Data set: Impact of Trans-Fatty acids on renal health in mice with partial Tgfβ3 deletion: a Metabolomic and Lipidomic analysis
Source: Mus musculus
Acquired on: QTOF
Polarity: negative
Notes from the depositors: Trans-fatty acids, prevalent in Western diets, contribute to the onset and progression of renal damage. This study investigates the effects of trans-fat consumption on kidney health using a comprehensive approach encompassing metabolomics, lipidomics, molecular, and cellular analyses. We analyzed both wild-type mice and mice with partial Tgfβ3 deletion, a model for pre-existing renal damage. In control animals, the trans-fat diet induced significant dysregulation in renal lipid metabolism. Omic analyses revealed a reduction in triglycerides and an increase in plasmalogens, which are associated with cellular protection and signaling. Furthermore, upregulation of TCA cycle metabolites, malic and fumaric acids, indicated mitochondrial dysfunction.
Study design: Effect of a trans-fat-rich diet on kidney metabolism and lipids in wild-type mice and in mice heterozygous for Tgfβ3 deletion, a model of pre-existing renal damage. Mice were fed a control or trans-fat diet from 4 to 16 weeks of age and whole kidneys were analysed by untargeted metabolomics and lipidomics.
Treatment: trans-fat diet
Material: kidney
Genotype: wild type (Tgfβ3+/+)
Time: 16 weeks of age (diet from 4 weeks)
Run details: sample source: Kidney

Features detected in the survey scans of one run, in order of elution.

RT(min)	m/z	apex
5.50	239.905	1.8e3
5.52	256.953	1.6e3
5.52	148.901	1.4e3
5.53	550.283	2.7e3
5.53	595.262	9.3e2
5.55	601.279	1.2e3
5.55	642.254	9.9e2
5.58	433.966	1.1e3
5.70	221.948	2.0e3
5.73	138.907	9.3e2
5.77	206.988	4.1e3
5.82	429.048	2.7e3
5.84	282.011	1.6e3
5.87	256.934	1.3e3
5.87	596.393	1.1e3
5.87	327.961	9.8e2
5.89	221.970	1.1e3
5.89	183.923	1.0e3
5.90	184.878	1.1e3
5.94	385.982	3.6e3
5.95	225.004	1.2e3
5.99	252.997	4.1e3
6.00	467.319	2.7e3
6.04	248.964	1.3e3
6.05	681.060	1.8e3
6.05	158.940	9.2e2
6.17	352.859	1.9e3
6.19	479.321	2.3e3
6.22	118.940	9.6e2
6.25	464.164	1.4e3
6.25	299.026	1.3e3
6.25	385.201	1.0e3
6.27	429.195	4.1e3
6.27	417.243	2.8e3
6.27	413.222	2.0e3
6.27	393.240	1.5e3
6.27	509.236	1.4e3
6.27	470.198	1.4e3
6.27	419.167	1.3e3
6.27	412.193	1.0e3
6.27	397.234	1.0e3
6.29	622.248	2.2e3
6.29	431.260	2.1e3
6.29	351.252	2.1e3
6.29	488.244	1.4e3
6.29	446.195	1.3e3
6.29	450.184	1.2e3
6.29	491.263	1.2e3
6.29	497.181	1.1e3
6.30	151.896	1.2e3
6.30	538.191	9.1e2
6.32	241.058	1.1e3
6.37	680.059	3.0e3
6.40	242.978	9.9e2
6.45	670.029	1.5e3
6.47	671.030	1.1e3
6.49	152.902	1.1e3
6.52	176.952	9.4e2
6.54	283.009	9.2e2
6.64	146.958	1.5e3
6.65	534.021	1.5e3
6.65	672.027	1.2e3
6.79	151.895	1.3e3
6.80	210.950	2.5e3
6.82	756.076	1.6e3
6.85	152.902	9.9e2
6.85	184.877	9.8e2
6.90	176.979	1.1e3
6.92	270.971	3.4e3
6.92	420.844	1.0e3
6.99	185.884	1.2e3
7.02	262.859	1.2e3
7.04	726.120	1.3e3
7.05	198.966	2.1e3
7.05	652.102	9.6e2
7.14	265.972	1.9e3
7.14	296.992	9.2e2
7.15	176.951	1.1e3
7.17	352.858	1.7e3
7.17	329.958	1.3e3
7.22	220.976	3.8e3
7.25	292.982	1.0e3
7.37	206.988	4.2e3
7.37	291.889	1.0e3
7.40	284.987	9.1e2
7.42	147.965	2.5e3
7.44	812.509	9.8e2
7.47	152.902	9.1e2
7.52	370.003	2.0e3
7.59	221.974	1.2e3
7.70	193.030	1.2e3
7.72	727.118	1.0e3
7.72	377.948	9.6e2
7.74	736.519	1.6e3
7.74	444.021	1.1e3
7.75	430.048	1.2e3
7.75	283.008	1.1e3
7.77	699.123	1.0e3
7.79	448.976	1.3e3
7.79	281.968	1.2e3
7.80	310.965	1.7e3
7.82	176.953	1.0e3
7.84	181.926	1.7e3
7.84	608.039	1.2e3
7.84	255.943	1.1e3
7.85	330.953	1.8e3
7.87	356.030	3.1e3
7.89	253.921	1.4e3
7.89	437.815	9.9e2
7.90	357.027	1.9e3
7.90	327.961	9.8e2
7.92	254.937	3.4e3
7.92	118.941	9.7e2
7.97	152.898	9.4e2
7.99	299.936	3.3e3
7.99	533.023	2.0e3
7.99	605.406	1.2e3
8.02	755.078	1.9e3
8.02	150.915	9.8e2
8.07	207.977	9.3e2
8.07	747.045	9.2e2
8.10	295.993	1.6e3
8.12	459.005	2.7e3
8.12	182.897	9.6e2
8.19	522.993	1.1e3
8.19	176.950	9.7e2
8.20	170.871	1.1e3
8.22	948.486	1.1e3
8.27	129.976	1.9e3
8.29	117.931	1.3e3
8.30	293.987	2.3e3
8.30	258.915	9.2e2
8.34	447.976	3.9e3
8.34	947.982	1.4e3
8.35	176.952	1.0e3
8.37	256.934	1.6e3
8.39	301.932	1.4e3
8.39	288.936	1.4e3
8.40	136.863	1.0e3
8.40	152.899	9.6e2
8.45	745.048	1.1e3
8.45	598.008	1.1e3
8.47	339.988	2.2e3
8.49	754.077	3.2e3
8.49	796.513	1.7e3
8.49	196.970	1.5e3
8.52	221.969	9.7e2
8.54	201.896	9.2e2
8.55	744.048	1.8e3
8.57	281.970	1.1e3
8.59	958.497	1.9e3
8.59	980.997	1.1e3
8.60	386.983	1.1e3
8.62	292.981	1.0e3
8.64	430.006	1.8e3
8.64	401.975	9.5e2
8.67	460.003	1.8e3
8.67	236.954	1.1e3
8.70	746.045	1.6e3
8.70	413.003	1.5e3
8.70	239.905	1.4e3
8.70	377.949	9.3e2
8.72	597.011	1.0e3
8.74	381.987	2.2e3
8.77	774.484	1.6e3
8.80	725.122	1.7e3
8.80	311.962	9.8e2
8.80	258.915	9.1e2
8.82	328.956	3.8e3
8.84	191.954	2.2e3
8.84	172.867	9.3e2
8.85	207.976	1.1e3
8.89	164.929	1.6e3
8.90	451.969	9.2e2
8.94	236.952	1.2e3
8.95	956.984	3.6e3
8.95	363.928	1.1e3
8.97	300.936	9.1e2
9.00	295.993	1.5e3
9.00	237.020	1.1e3
9.00	465.921	1.0e3
9.02	256.953	1.3e3
9.02	255.943	1.1e3
9.07	256.935	1.4e3
9.09	596.011	1.8e3
9.14	375.951	4.2e3
9.14	449.972	1.7e3
9.15	119.010	1.0e3
9.17	820.065	9.3e2
9.19	374.955	2.5e3
9.19	241.059	1.0e3
9.20	607.041	1.6e3
9.20	523.989	1.3e3
9.20	311.039	9.5e2
9.22	340.985	1.1e3
9.24	68.996	1.0e3
9.25	402.976	1.1e3
9.25	368.006	9.2e2
9.27	521.992	2.4e3
9.27	241.057	1.0e3
